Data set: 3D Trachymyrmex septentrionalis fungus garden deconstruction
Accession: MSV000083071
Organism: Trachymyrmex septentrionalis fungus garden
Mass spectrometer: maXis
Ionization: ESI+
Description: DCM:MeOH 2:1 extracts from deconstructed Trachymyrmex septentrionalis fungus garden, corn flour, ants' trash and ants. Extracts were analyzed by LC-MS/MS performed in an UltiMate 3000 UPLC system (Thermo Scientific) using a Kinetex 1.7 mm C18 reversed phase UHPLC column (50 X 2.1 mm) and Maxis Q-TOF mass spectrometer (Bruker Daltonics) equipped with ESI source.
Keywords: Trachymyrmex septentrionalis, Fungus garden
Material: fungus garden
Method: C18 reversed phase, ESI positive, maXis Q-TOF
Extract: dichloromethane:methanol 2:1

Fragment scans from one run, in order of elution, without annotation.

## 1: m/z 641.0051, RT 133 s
<mz>173.0058 199.1870 268.0305 304.9805 435.9917 520.0077 540.0041 542.0262 561.9425 569.9010 582.0215 601.9057 602.0224 603.0327</mz>
<rel>4.9 5.5 5.4 5.3 5.6 7.3 10.8 6.1 5.9 5.3 9.0 5.1 100.0 17.9</rel>

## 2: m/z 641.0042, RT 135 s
<mz>269.0971 419.0905 455.9928 478.0293 540.0035 541.0058 542.0187 571.9055 602.0246 603.0246 605.0214 622.0285 623.0374 640.9992</mz>
<rel>4.9 4.8 7.1 4.7 11.4 7.2 5.0 4.9 100.0 10.7 5.0 5.9 8.3 8.8</rel>

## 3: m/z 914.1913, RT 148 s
<mz>291.1585 293.1763 294.1715 295.1841 644.0361</mz>
<rel>14.3 100.0 11.4 4.9 20.5</rel>

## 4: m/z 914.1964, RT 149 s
<mz>291.1545 293.1718 294.1768 644.0112</mz>
<rel>10.1 100.0 15.1 29.3</rel>

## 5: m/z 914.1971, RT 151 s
<mz>291.1584 293.1716 294.1786 295.1651 644.0087</mz>
<rel>8.0 100.0 27.5 3.1 13.5</rel>

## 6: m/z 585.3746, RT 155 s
<mz>102.0936 103.0976 123.1215 128.1087 145.0479 202.1072 284.1844 302.2013 324.2103 385.2733 402.2105 467.3514 558.0115 585.3750</mz>
<rel>81.5 14.4 15.6 12.5 10.9 90.1 34.5 26.6 10.6 35.4 21.8 12.6 29.0 100.0</rel>

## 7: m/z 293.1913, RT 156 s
<mz>102.0935 123.1175 145.0509 193.1389 202.1078 203.1122 228.1234</mz>
<rel>35.2 24.7 22.5 5.2 100.0 10.5 7.5</rel>

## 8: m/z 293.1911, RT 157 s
<mz>95.0868 102.0939 123.1187 128.1095 145.0505 193.1387 202.1074 203.1113 228.1239 284.1827</mz>
<rel>3.7 30.4 15.7 4.4 22.7 3.5 100.0 13.5 7.6 3.4</rel>

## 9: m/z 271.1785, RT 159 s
<mz>95.0893 102.0905 110.0707 114.0888 123.1201 128.1127 131.0535 140.0370 140.1455 145.0495 171.1250 202.1081 203.1135 258.1688</mz>
<rel>19.8 7.0 13.5 7.0 28.6 8.0 6.7 12.0 16.4 40.6 8.9 100.0 17.2 27.0</rel>

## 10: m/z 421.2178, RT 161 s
<mz>98.0973 133.0511 134.0530 136.0761 144.1025 220.0927 243.1657 258.1359 262.1310 276.1438 305.1591 363.1632 364.1645 365.1624</mz>
<rel>12.4 100.0 9.4 12.6 45.6 10.0 13.9 14.9 53.2 71.1 14.1 61.0 10.8 9.6</rel>

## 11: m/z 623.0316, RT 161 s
<mz>289.9416 331.9542 351.9596 393.9714 413.9771 415.9729 455.9877 457.9840 475.9943 477.9893 540.0062 541.0089 558.0174 623.0323</mz>
<rel>8.7 13.0 8.5 21.9 15.6 15.6 20.0 6.1 24.2 41.2 100.0 12.8 34.4 89.7</rel>

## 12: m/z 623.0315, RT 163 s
<mz>289.9435 331.9523 351.9600 393.9710 395.9664 413.9767 415.9723 455.9870 475.9939 477.9879 540.0058 541.0112 558.0162 623.0334</mz>
<rel>6.8 11.9 8.8 23.3 5.8 16.3 15.2 21.1 21.9 41.7 98.9 9.7 33.6 100.0</rel>

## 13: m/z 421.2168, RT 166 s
<mz>98.0983 133.0516 136.0776 144.1044 205.0970 220.0987 244.1189 262.1294 263.1358 276.1434 305.1577 306.1658 363.1614 364.1640</mz>
<rel>4.5 33.2 4.0 12.4 4.1 7.5 9.0 38.5 5.0 7.2 12.3 3.5 100.0 12.8</rel>

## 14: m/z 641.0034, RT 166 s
<mz>116.0075 183.1526 217.0813 244.0949 247.1421 285.1151 348.1487 350.2289 475.9975 517.9923 599.3761 600.3992 602.0233 603.0319</mz>
<rel>7.9 7.6 9.1 9.6 7.6 8.2 11.2 7.6 8.4 10.4 8.3 10.1 100.0 12.7</rel>

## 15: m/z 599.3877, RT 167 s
<mz>184.1698 185.1732 202.1090 216.1234 217.1237 241.0898 242.1395 245.1463 285.1787 298.1995 302.2023 385.2695 499.3191 599.3904</mz>
<rel>95.0 21.4 30.2 100.0 30.3 12.4 14.1 15.2 30.0 46.9 21.1 14.8 13.0 62.2</rel>

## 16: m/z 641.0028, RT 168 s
<mz>136.0719 180.1036 213.1231 215.1376 345.1909 416.2144 479.2245 517.9978 527.2855 601.9556 602.0240 603.0070 622.0461 637.9897</mz>
<rel>15.7 14.6 29.0 17.8 15.9 19.4 16.1 26.0 17.8 15.0 100.0 24.1 22.4 18.4</rel>

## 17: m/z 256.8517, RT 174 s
<mz>102.0930 123.1186 128.1101 144.0659 145.0514 184.1665 186.1061 193.1378 202.1076 203.1023 227.1440 228.1214 245.1522 246.1312</mz>
<rel>59.5 35.0 7.8 6.4 19.5 6.0 5.4 6.3 100.0 6.6 5.9 7.4 8.7 7.7</rel>

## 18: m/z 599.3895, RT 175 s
<mz>102.0919 123.1163 176.0945 184.1669 202.1071 216.1242 298.2012 299.2014 385.2694 386.2751 416.2329 485.2818 567.3594 599.3910</mz>
<rel>89.0 17.4 12.9 21.1 58.6 82.6 19.1 18.8 76.1 19.9 22.0 18.7 41.5 100.0</rel>

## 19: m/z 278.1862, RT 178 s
<mz>99.0461 102.0919 115.0404 120.0835 123.1185 140.1412 145.0505 159.0719 202.1081 203.1151 216.1232 233.1288 258.1685 259.1754</mz>
<rel>10.8 7.4 5.0 17.3 43.7 6.6 12.4 12.6 100.0 7.9 20.9 5.6 25.1 8.6</rel>

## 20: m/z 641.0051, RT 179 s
<mz>201.1267 216.1303 326.1934 345.2269 359.1210 384.1645 397.1911 416.1301 442.2012 455.9890 518.0107 602.0248 603.0294 639.2963</mz>
<rel>8.6 6.0 7.2 8.1 7.8 6.2 6.9 6.1 6.5 6.9 8.4 100.0 21.1 9.4</rel>

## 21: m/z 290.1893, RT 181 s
<mz>95.0888 99.0429 102.0930 120.0829 123.1174 145.0470 162.0768 169.1006 202.1078 203.1064 227.1432 245.1535 246.1584 284.1819</mz>
<rel>4.4 3.7 21.0 4.0 22.9 20.6 6.2 3.6 100.0 8.3 7.6 6.7 3.6 9.4</rel>

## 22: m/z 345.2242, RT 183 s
<mz>99.0470 109.0602 116.0650 129.1009 132.1017 145.0493 155.0724 166.0549 185.1672 202.1161 213.1553 231.1678 276.1709 345.2234</mz>
<rel>1.8 1.6 1.7 1.9 2.9 3.5 3.5 1.9 14.7 1.7 3.4 3.2 1.7 100.0</rel>

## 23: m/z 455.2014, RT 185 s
<mz>105.0735 132.0812 133.0852 141.1023 178.0874 179.0895 183.1146 200.1410 228.1363 250.1089 278.1018 296.1125 297.1169 455.1958</mz>
<rel>5.1 57.5 5.3 5.5 100.0 18.2 9.1 45.6 11.5 6.6 19.5 95.2 12.3 5.3</rel>

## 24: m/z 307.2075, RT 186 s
<mz>99.0464 102.0914 116.1082 117.1127 123.1195 124.1223 142.1246 145.0508 159.0660 202.1071 203.1127 206.1187 216.1233 228.1279</mz>
<rel>10.7 8.8 45.5 11.3 44.0 11.6 9.0 24.0 20.7 100.0 10.7 7.9 54.5 10.1</rel>

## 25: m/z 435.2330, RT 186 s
<mz>98.0985 102.0941 116.0725 133.0507 144.1016 161.0469 202.1066 257.1858 258.1372 259.1359 276.1441 277.1455 284.1850 435.2291</mz>
<rel>8.5 11.9 3.6 100.0 12.4 3.5 18.4 6.8 16.3 3.4 75.9 9.4 5.2 3.8</rel>

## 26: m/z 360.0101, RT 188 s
<mz>171.0109 185.0982 201.0939 220.1102 223.1589 246.0309 249.0210 252.0708 255.0701 256.0740 319.2035 332.2177 337.2007 341.1996</mz>
<rel>55.8 60.3 65.4 69.3 73.7 100.0 51.9 53.2 69.9 57.7 52.6 54.5 60.3 54.5</rel>

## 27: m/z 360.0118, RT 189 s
<mz>129.1046 140.0851 143.0343 144.0661 168.0698 200.0905 201.0992 202.1081 246.0321 255.0768 299.0827 313.0836 313.1987 341.1897</mz>
<rel>48.0 35.9 38.1 75.5 32.6 49.5 42.9 100.0 63.0 60.1 36.3 49.9 31.1 33.4</rel>

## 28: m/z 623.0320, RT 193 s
<mz>331.9532 351.9601 393.9707 413.9766 415.9728 455.9875 457.9847 475.9930 477.9899 478.9884 540.0064 541.0076 558.0164 623.0316</mz>
<rel>10.0 7.5 17.8 13.2 10.7 18.5 5.4 20.6 37.5 5.4 96.0 12.2 34.8 100.0</rel>

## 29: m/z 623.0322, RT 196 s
<mz>289.9444 331.9544 351.9593 353.9546 393.9713 413.9756 415.9711 455.9881 475.9922 477.9893 540.0057 541.0081 558.0165 623.0317</mz>
<rel>5.4 10.8 7.6 5.3 18.8 15.0 15.9 19.0 20.2 38.6 90.3 10.2 33.4 100.0</rel>

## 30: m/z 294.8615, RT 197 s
<mz>102.0939 110.0953 123.1184 145.0502 149.0592 159.0683 202.1077 203.1112 216.1236 217.1258 227.1374 228.1200 245.1505 284.1829</mz>
<rel>28.1 4.8 40.0 32.6 5.4 6.5 100.0 16.0 51.5 5.7 8.9 7.7 10.1 5.6</rel>

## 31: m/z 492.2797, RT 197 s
<mz>114.0586 116.0734 173.1290 174.1329 185.0933 186.1212 201.1226 202.1115 228.0971 299.1719 316.1504 341.1873 456.2224 492.2762</mz>
<rel>8.0 17.4 100.0 6.9 7.7 16.3 26.7 7.4 60.8 14.4 8.9 12.5 9.3 6.7</rel>

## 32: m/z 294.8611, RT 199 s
<mz>99.0464 102.0936 123.1166 145.0503 159.0671 162.0738 169.0953 202.1078 203.1099 216.1236 217.1210 227.1415 228.1230 245.1484</mz>
<rel>7.8 20.3 15.6 22.4 7.0 7.1 4.2 100.0 18.2 50.5 4.3 12.9 7.4 12.8</rel>

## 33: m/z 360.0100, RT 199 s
<mz>99.0456 115.0408 123.1180 145.0520 159.0674 160.0658 199.1818 202.1085 203.1108 216.1235 217.1273 228.1233 245.1501 324.2159</mz>
<rel>7.5 10.3 14.4 15.6 39.8 4.9 7.0 52.6 18.8 100.0 13.0 4.9 7.0 8.2</rel>

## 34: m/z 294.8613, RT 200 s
<mz>102.0928 115.0377 123.1188 145.0504 159.0681 202.1080 203.1112 216.1244 217.1264 227.1392 228.1221 245.1454 246.1579 285.1874</mz>
<rel>27.9 7.2 20.0 26.0 11.4 100.0 10.4 35.4 7.8 7.4 6.3 12.6 5.9 6.4</rel>

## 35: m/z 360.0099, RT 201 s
<mz>102.0932 115.0391 123.1190 124.1197 143.0972 145.0490 159.0646 202.1074 203.1148 216.1229 217.1281 228.1232 245.1504 324.2125</mz>
<rel>11.7 14.9 16.9 6.9 9.2 16.8 24.4 52.3 23.2 100.0 29.0 9.5 6.2 6.9</rel>

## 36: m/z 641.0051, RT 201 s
<mz>185.1255 201.1292 213.1267 228.0884 284.1409 310.1740 312.1916 330.1605 452.2180 518.0302 581.3851 602.0238 603.0188 639.2825</mz>
<rel>8.8 9.3 11.0 9.0 11.4 8.9 9.3 9.4 9.5 10.8 10.4 100.0 12.8 26.1</rel>

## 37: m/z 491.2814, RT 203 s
<mz>120.0816 146.1164 159.1147 202.1084 216.1243 275.1097 276.1182 285.1886 455.2650 456.2752 473.2693 474.2800 475.2746 491.2828</mz>
<rel>2.9 3.1 2.8 9.9 5.4 68.3 9.4 2.8 13.6 3.7 37.6 12.5 2.8 100.0</rel>

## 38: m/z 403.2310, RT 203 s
<mz>98.9697 110.0693 112.0788 159.0896 163.0448 165.0942 173.0820 187.0593 203.0885 312.1471 345.2255 385.2169 401.2117 403.2298</mz>
<rel>4.9 6.6 4.0 4.2 3.8 4.2 8.2 4.8 4.2 4.2 4.2 12.2 9.5 100.0</rel>

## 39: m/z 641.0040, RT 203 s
<mz>136.0834 157.0902 205.0976 207.1078 287.1339 287.1520 326.2122 423.2589 582.0065 602.0197 603.0307 638.2640 639.2818 641.0001</mz>
<rel>7.9 7.8 11.5 8.3 9.7 9.4 8.7 7.7 17.5 100.0 21.4 11.7 70.8 11.3</rel>

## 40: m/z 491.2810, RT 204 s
<mz>159.0656 202.1017 203.1057 214.1235 216.1246 217.1097 275.1100 276.1175 319.1364 433.2744 455.2679 473.2704 474.2784 491.2821</mz>
<rel>5.6 7.4 5.1 4.9 4.5 7.2 57.0 4.9 6.8 5.1 6.1 24.7 8.2 100.0</rel>

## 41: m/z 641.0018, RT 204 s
<mz>141.1125 156.0849 197.1184 214.1232 310.0139 540.0063 542.0219 582.0159 602.0159 603.0200 623.0295 637.9715 639.2767 641.0009</mz>
<rel>11.8 8.7 8.9 14.8 9.1 12.5 8.8 28.1 100.0 19.2 14.3 9.6 30.3 26.7</rel>

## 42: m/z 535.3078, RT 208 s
<mz>116.0749 185.0980 234.1205 253.0972 273.1794 301.1252 319.0836 319.1358 320.1395 499.2952 517.2966 518.3011 533.1990 535.3078</mz>
<rel>4.8 4.7 3.5 4.7 4.6 4.1 3.5 52.4 6.1 7.7 19.4 8.1 4.2 100.0</rel>

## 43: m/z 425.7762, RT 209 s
<mz>123.1170 145.0491 159.0661 162.0776 202.1067 203.1082 228.1324 284.6873 285.1829 324.2165 367.2658 423.1605 423.2469 425.7773</mz>
<rel>18.9 16.2 10.7 13.1 100.0 7.5 7.5 10.9 24.0 7.2 7.2 6.8 12.4 17.5</rel>

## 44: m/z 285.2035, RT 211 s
<mz>102.0961 107.0888 123.1188 145.0491 170.0939 184.1325 202.1068 203.1134 216.1058 227.1355 228.1263 245.1492 267.1963 285.2029</mz>
<rel>3.4 3.2 15.3 29.4 3.7 27.3 57.0 11.4 95.8 3.3 3.8 3.4 3.9 100.0</rel>

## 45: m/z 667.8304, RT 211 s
<mz>120.0840 130.0642 159.0785 180.1025 183.1122 263.1432 281.1507 287.1400 320.1609 338.1680 391.1921 448.2204 586.2983 622.0267</mz>
<rel>18.5 8.2 9.7 100.0 7.4 14.0 43.3 11.8 32.9 6.6 8.0 12.9 13.6 15.0</rel>

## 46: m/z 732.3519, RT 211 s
<mz>120.0832 130.0642 180.1031 181.1040 240.1383 263.1359 281.1534 320.1620 338.1674 391.1962 448.2144 622.0265 715.3395 732.3614</mz>
<rel>14.9 17.0 100.0 15.5 11.4 9.6 35.8 18.9 19.6 15.6 9.7 10.6 18.1 17.4</rel>

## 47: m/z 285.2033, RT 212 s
<mz>99.0467 101.0272 102.0940 123.1184 126.0565 145.0501 184.1329 202.1082 203.1071 216.1050 217.1069 227.1366 245.1574 285.2041</mz>
<rel>10.0 14.7 14.8 33.4 7.0 45.1 20.5 100.0 9.3 53.9 6.4 10.3 8.3 44.0</rel>

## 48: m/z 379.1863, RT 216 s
<mz>102.0936 123.1203 166.0505 177.0889 178.0502 179.0553 192.0638 202.1057 204.0665 220.0957 221.0992 234.1117 235.1174 331.2080</mz>
<rel>3.3 5.7 20.6 4.4 37.0 4.5 5.6 6.6 4.3 100.0 13.4 79.6 18.0 3.7</rel>

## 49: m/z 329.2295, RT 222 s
<mz>123.1173 127.0381 143.1224 145.0505 172.0918 184.1706 185.0997 185.1792 202.1071 203.1135 234.0635 290.0748 302.1000 329.2294</mz>
<rel>4.0 2.0 1.9 11.8 2.2 6.2 2.0 1.9 28.3 1.9 1.9 1.9 1.9 100.0</rel>

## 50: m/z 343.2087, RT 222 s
<mz>95.0886 99.0467 115.0405 123.1189 135.1127 157.1030 165.0173 198.1892 202.1054 266.0772 325.1978 326.2008 331.2240 343.2073</mz>
<rel>7.0 5.9 6.0 19.2 7.0 5.9 5.8 7.0 21.5 12.5 21.7 12.2 6.2 100.0</rel>

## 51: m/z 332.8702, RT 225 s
<mz>123.1190 142.1286 145.0505 159.0650 162.0744 202.1081 204.1160 216.1233 217.1247 227.1434 228.1215 242.1466 245.1477 324.2159</mz>
<rel>41.5 11.2 37.4 20.6 14.6 100.0 14.2 75.3 23.4 17.7 10.1 14.0 16.1 11.0</rel>

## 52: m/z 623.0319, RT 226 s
<mz>289.9418 331.9530 351.9593 393.9709 413.9768 415.9714 455.9870 457.9843 475.9944 477.9889 540.0067 541.0090 558.0175 623.0333</mz>
<rel>7.7 13.5 9.2 23.2 15.5 13.9 21.6 5.7 23.8 38.5 100.0 11.0 35.2 87.5</rel>

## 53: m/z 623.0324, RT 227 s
<mz>289.9424 331.9537 351.9588 393.9710 413.9740 415.9731 455.9877 457.9843 475.9932 477.9892 540.0062 541.0101 558.0172 623.0325</mz>
<rel>6.6 11.5 9.6 21.8 14.7 15.4 20.4 7.0 24.9 42.0 100.0 13.3 34.0 99.3</rel>

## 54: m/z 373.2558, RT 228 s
<mz>95.0616 102.0859 145.0501 202.1099 203.1063 228.1354 258.1701 261.1207 269.9364 287.9496 309.9523 316.9319 324.2143 373.2569</mz>
<rel>9.8 10.2 34.3 58.5 12.3 12.7 14.2 9.2 16.1 8.7 14.5 8.7 12.9 100.0</rel>

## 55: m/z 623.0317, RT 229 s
<mz>289.9443 331.9546 351.9596 393.9702 413.9776 415.9712 455.9875 457.9844 475.9935 477.9885 540.0059 541.0095 558.0162 623.0322</mz>
<rel>7.0 12.4 8.7 25.2 13.4 15.8 20.4 7.6 25.2 38.2 100.0 13.0 33.2 97.0</rel>

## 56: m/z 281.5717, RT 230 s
<mz>133.0553 145.0517 159.0579 202.1076 224.0770 231.0738 237.0669 238.0744 251.0688 252.0741 253.0730 255.0754 259.0680 268.0735</mz>
<rel>19.9 40.3 19.5 74.8 18.9 21.3 23.1 41.5 62.9 100.0 23.2 42.2 20.3 19.1</rel>

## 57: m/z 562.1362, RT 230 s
<mz>231.0763 255.0764 332.0644 426.0965 488.1297 499.0939 506.1491 516.1328 517.1243 534.1409 535.1440 544.1240 545.1202 562.1333</mz>
<rel>16.7 13.7 15.4 9.8 9.1 10.5 8.1 20.7 12.9 100.0 41.2 17.8 11.9 14.9</rel>

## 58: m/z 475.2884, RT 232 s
<mz>145.1047 168.0699 261.1313 275.1103 276.1150 277.1887 281.1528 331.2057 399.2893 411.2086 417.2837 457.2739 458.2841 475.2881</mz>
<rel>3.2 4.2 8.5 75.0 9.1 2.4 2.4 2.7 3.1 2.4 3.6 64.8 13.2 100.0</rel>

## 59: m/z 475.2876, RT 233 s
<mz>200.0993 202.1131 215.1481 237.1158 261.1289 275.1125 276.1192 306.1777 386.1007 455.2674 457.2733 458.2843 473.2697 475.2886</mz>
<rel>4.0 3.1 4.0 3.1 22.3 48.3 4.9 2.9 2.9 3.3 47.4 8.1 3.2 100.0</rel>

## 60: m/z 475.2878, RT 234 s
<mz>217.1065 261.1314 275.1103 276.1154 399.2679 457.2770 458.2823 475.2854</mz>
<rel>2.9 9.5 93.5 11.7 4.1 59.2 15.4 100.0</rel>

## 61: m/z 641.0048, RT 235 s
<mz>125.9987 169.1053 310.1807 316.1824 366.1671 517.9991 540.0098 582.0134 602.0266 603.0316 617.9818 624.0464 638.3248 639.3409</mz>
<rel>5.4 6.5 5.6 5.8 5.7 6.2 10.4 9.7 100.0 16.8 7.6 5.8 6.7 6.3</rel>

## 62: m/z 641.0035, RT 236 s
<mz>161.0948 170.0390 226.1114 279.1700 368.2416 509.1541 518.0452 540.0126 583.0488 602.0267 603.0221 604.0487 622.0501 640.9985</mz>
<rel>10.0 7.6 8.2 7.4 7.6 8.1 10.9 9.0 8.2 100.0 18.9 10.6 11.7 16.8</rel>

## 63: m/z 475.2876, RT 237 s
<mz>261.1294 275.1105 276.1139 399.2695 417.2845 439.2662 457.2775 458.2783 475.2871</mz>
<rel>3.8 100.0 10.0 3.2 4.0 23.1 46.9 8.2 91.9</rel>

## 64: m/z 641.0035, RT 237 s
<mz>213.1286 231.0752 310.1305 336.0417 410.2010 427.2032 446.2498 453.1650 455.2498 508.1771 582.0097 586.3132 602.0220 603.0172</mz>
<rel>13.0 6.8 6.0 5.9 6.6 6.0 6.6 11.8 6.0 6.7 6.7 7.5 100.0 21.3</rel>

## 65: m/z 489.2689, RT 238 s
<mz>166.0590 170.0665 247.0958 251.0774 257.0504 275.1110 297.1820 355.1800 431.2647 455.2693 471.2537 471.3432 487.2989 489.2684</mz>
<rel>8.3 7.8 7.3 10.6 8.2 72.6 7.3 7.3 14.5 10.6 22.2 7.2 7.8 100.0</rel>

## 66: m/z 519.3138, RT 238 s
<mz>202.1099 261.1390 305.1531 319.1360 320.1397 443.2955 461.3058 483.2868 501.3065 502.3030 519.3118</mz>
<rel>3.0 3.2 3.9 90.9 10.3 5.0 4.4 6.1 47.4 11.0 100.0</rel>

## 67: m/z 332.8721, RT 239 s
<mz>99.0514 123.1143 143.0946 145.0490 159.0644 184.0981 202.1062 203.1082 208.0490 216.1232 227.1389 234.1175 317.0808 324.2146</mz>
<rel>13.8 18.4 23.2 32.7 20.8 14.6 91.1 24.1 9.2 100.0 9.1 10.2 12.9 22.4</rel>

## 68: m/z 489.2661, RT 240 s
<mz>137.0610 185.0975 198.1853 204.0676 213.1271 214.1272 230.1037 275.1106 331.2169 431.2551 470.0865 471.2614 472.2563 489.2673</mz>
<rel>4.2 8.3 6.5 4.4 4.7 4.5 4.4 100.0 6.6 6.2 6.2 14.2 6.3 81.5</rel>

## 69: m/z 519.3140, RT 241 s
<mz>261.1234 316.8225 319.0961 319.1367 320.1412 332.0680 419.2345 461.3128 483.3024 484.3058 501.3040 502.3120 503.3098 519.3121</mz>
<rel>4.0 2.7 4.8 75.2 7.1 2.8 3.2 5.4 10.2 3.0 41.2 4.0 4.6 100.0</rel>

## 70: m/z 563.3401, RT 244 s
<mz>221.0710 231.0802 249.0668 305.1655 330.1301 361.0909 363.1629 365.1720 378.0765 505.3277 534.1369 545.3385 546.3263 563.3409</mz>
<rel>5.3 7.3 4.9 4.5 5.1 5.3 48.6 5.7 4.4 7.1 5.1 25.6 7.4 100.0</rel>

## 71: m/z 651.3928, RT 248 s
<mz>268.0957 269.1023 376.1612 393.2094 451.2176 452.2137 472.3079 593.3887 615.3663 616.3694 633.3823 634.3864 635.3932 651.3936</mz>
<rel>6.2 3.2 1.2 1.5 14.9 1.7 1.2 3.1 4.1 1.8 19.9 8.1 1.6 100.0</rel>

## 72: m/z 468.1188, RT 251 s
<mz>124.0393 281.0995 303.0809 316.0647 331.0788 333.0993 337.2044 348.0619 355.2055 359.0690 360.0686 450.1178 451.1101 468.1136</mz>
<rel>6.5 5.3 16.6 11.2 9.5 5.8 8.2 5.7 6.5 7.7 9.5 7.8 6.2 100.0</rel>

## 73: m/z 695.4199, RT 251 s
<mz>110.0746 134.0828 195.1202 201.1275 240.1574 321.0661 347.1853 418.1704 442.9474 463.2362 474.1441 534.0453 677.4161 695.4197</mz>
<rel>9.1 6.5 7.4 6.8 6.2 6.2 6.8 6.2 6.3 6.3 7.1 7.3 8.7 100.0</rel>

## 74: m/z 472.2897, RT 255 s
<mz>101.0265 102.0955 123.1202 145.0498 159.0663 201.1121 216.1234 217.1247 218.1358 258.1701 259.1755 275.1129 457.2725 472.2906</mz>
<rel>8.8 10.3 12.6 7.2 11.8 8.3 100.0 7.6 9.1 55.8 8.7 11.3 8.5 11.6</rel>

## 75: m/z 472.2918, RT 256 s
<mz>99.0434 123.1185 145.0528 159.0644 162.0810 202.1080 216.1234 258.1714 275.1089 284.1822 324.2143 331.1857 371.2201 457.2776</mz>
<rel>13.8 31.3 43.5 12.8 16.4 62.4 100.0 59.8 47.7 13.1 34.8 20.3 68.1 24.2</rel>

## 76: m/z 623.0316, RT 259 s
<mz>289.9425 331.9539 351.9599 393.9702 413.9766 415.9704 455.9866 457.9850 475.9921 477.9891 540.0049 541.0084 558.0164 623.0320</mz>
<rel>5.5 11.9 7.6 22.0 13.4 13.4 17.3 7.3 24.0 34.2 100.0 9.9 32.5 96.8</rel>

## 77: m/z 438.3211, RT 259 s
<mz>135.1235 157.1226 175.1245 195.1405 233.1381 234.1164 281.1707 298.2031 299.2043 338.0799 338.2328 339.2354 364.2424 438.3248</mz>
<rel>5.3 5.0 4.6 12.0 5.3 6.2 5.8 46.6 9.4 4.9 100.0 23.3 6.0 39.4</rel>

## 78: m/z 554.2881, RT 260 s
<mz>95.0634 152.0872 153.1247 154.1365 168.1149 191.1027 197.1149 198.1247 199.1301 209.1148 212.1025 231.1905 374.2740 387.2685</mz>
<rel>30.9 4.1 5.1 29.7 4.5 4.1 12.5 100.0 14.3 4.5 16.1 4.4 5.0 20.3</rel>

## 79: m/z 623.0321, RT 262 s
<mz>289.9434 331.9530 351.9588 393.9694 413.9778 415.9720 455.9869 457.9815 475.9936 477.9890 540.0057 541.0089 558.0172 623.0323</mz>
<rel>5.6 9.5 7.6 21.0 12.3 11.7 19.0 6.1 19.4 36.7 93.9 11.3 30.8 100.0</rel>

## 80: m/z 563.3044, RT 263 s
<mz>99.0449 216.1219 248.0554 281.0642 349.1831 351.1872 357.0594 363.1638 407.1890 408.1875 487.2766 505.2919 545.3276 563.3081</mz>
<rel>3.4 4.6 3.5 3.8 4.7 4.5 4.2 12.8 55.8 6.9 4.9 6.2 9.7 100.0</rel>

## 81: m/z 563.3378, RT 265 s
<mz>136.0713 137.0463 166.0512 231.0798 258.1115 305.1586 315.1949 363.1621 407.1938 505.3145 511.1875 545.3330 546.3297 563.3400</mz>
<rel>4.5 4.7 4.6 4.2 4.4 4.9 4.2 48.0 7.9 5.1 4.3 20.2 11.8 100.0</rel>

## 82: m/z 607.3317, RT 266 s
<mz>136.0793 185.0940 375.0862 407.1853 408.1866 446.0907 451.2161 549.3698 550.3475 589.3578 590.3592 591.1092 605.3037 605.3436</mz>
<rel>11.6 12.2 16.5 100.0 15.4 12.5 22.7 15.4 14.1 69.3 18.2 14.1 12.5 20.5</rel>

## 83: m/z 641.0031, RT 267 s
<mz>95.1119 216.1425 226.1171 268.0979 269.1001 296.0871 297.1070 299.0673 310.1703 328.2163 524.2917 602.0236 603.0350 641.0026</mz>
<rel>8.5 8.3 7.8 12.3 13.0 17.1 9.3 9.1 9.2 8.0 7.9 100.0 12.0 17.5</rel>

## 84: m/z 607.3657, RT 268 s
<mz>133.0674 146.0999 159.0896 168.0672 211.1107 228.1261 263.1108 349.1874 373.2015 407.1908 544.0776 589.3632 605.3569 607.3635</mz>
<rel>6.6 8.0 6.6 7.1 7.7 8.1 6.4 11.9 6.8 15.8 6.9 16.3 18.8 100.0</rel>

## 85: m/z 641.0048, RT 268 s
<mz>116.0732 213.1245 248.1077 250.0834 268.0908 270.9728 271.1458 273.8862 296.0858 371.2149 371.9733 582.0233 602.0310 641.0041</mz>
<rel>11.2 15.6 10.5 10.7 13.5 10.7 10.7 12.3 17.5 10.7 10.7 12.0 100.0 17.3</rel>

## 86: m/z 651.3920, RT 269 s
<mz>141.1457 209.1216 242.1414 265.1179 270.9227 323.2262 337.2172 435.0726 451.2252 453.2116 593.3511 633.3964 634.3906 651.3937</mz>
<rel>6.5 6.0 7.2 7.4 6.8 6.3 7.5 8.6 9.0 7.3 6.8 12.8 10.7 100.0</rel>

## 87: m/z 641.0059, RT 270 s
<mz>165.1289 177.0610 199.1378 216.1211 236.0745 296.0918 297.1004 332.2070 540.0114 563.3004 582.0109 582.0402 602.0256 603.0176</mz>
<rel>12.5 7.1 6.6 10.9 6.6 8.6 10.4 7.2 11.5 7.6 6.7 8.5 100.0 13.4</rel>

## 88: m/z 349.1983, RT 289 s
<mz>99.0481 126.9677 169.1259 186.9660 202.1087 203.1161 225.0745 249.1099 251.1189 260.8654 272.0656 307.0782 347.1859 349.1974</mz>
<rel>5.7 6.0 6.8 8.8 19.2 6.9 5.8 13.1 6.3 5.9 6.4 6.4 5.9 100.0</rel>

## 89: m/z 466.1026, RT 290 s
<mz>145.1074 168.1000 174.1162 181.1136 203.1109 240.0687 263.1425 298.2096 438.1071 439.0694 439.1047 441.2870 449.1025 466.1042</mz>
<rel>2.3 1.8 1.8 2.3 2.0 1.7 2.0 1.9 11.2 2.7 4.0 2.1 2.2 100.0</rel>

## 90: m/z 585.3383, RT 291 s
<mz>123.1182 159.0645 176.0941 202.1082 203.1119 215.1348 216.1239 217.1290 242.1441 324.2159 325.2308 371.2166 372.2209 585.3354</mz>
<rel>18.4 23.3 6.3 29.7 6.3 6.0 100.0 12.7 7.1 20.1 4.5 49.2 12.2 15.8</rel>

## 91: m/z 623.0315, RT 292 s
<mz>289.9423 331.9533 351.9597 393.9697 413.9771 415.9715 455.9871 457.9865 475.9939 477.9885 540.0054 541.0082 558.0173 623.0318</mz>
<rel>5.9 11.8 11.2 26.0 15.3 13.7 19.6 7.5 26.5 40.5 100.0 13.9 33.8 95.5</rel>
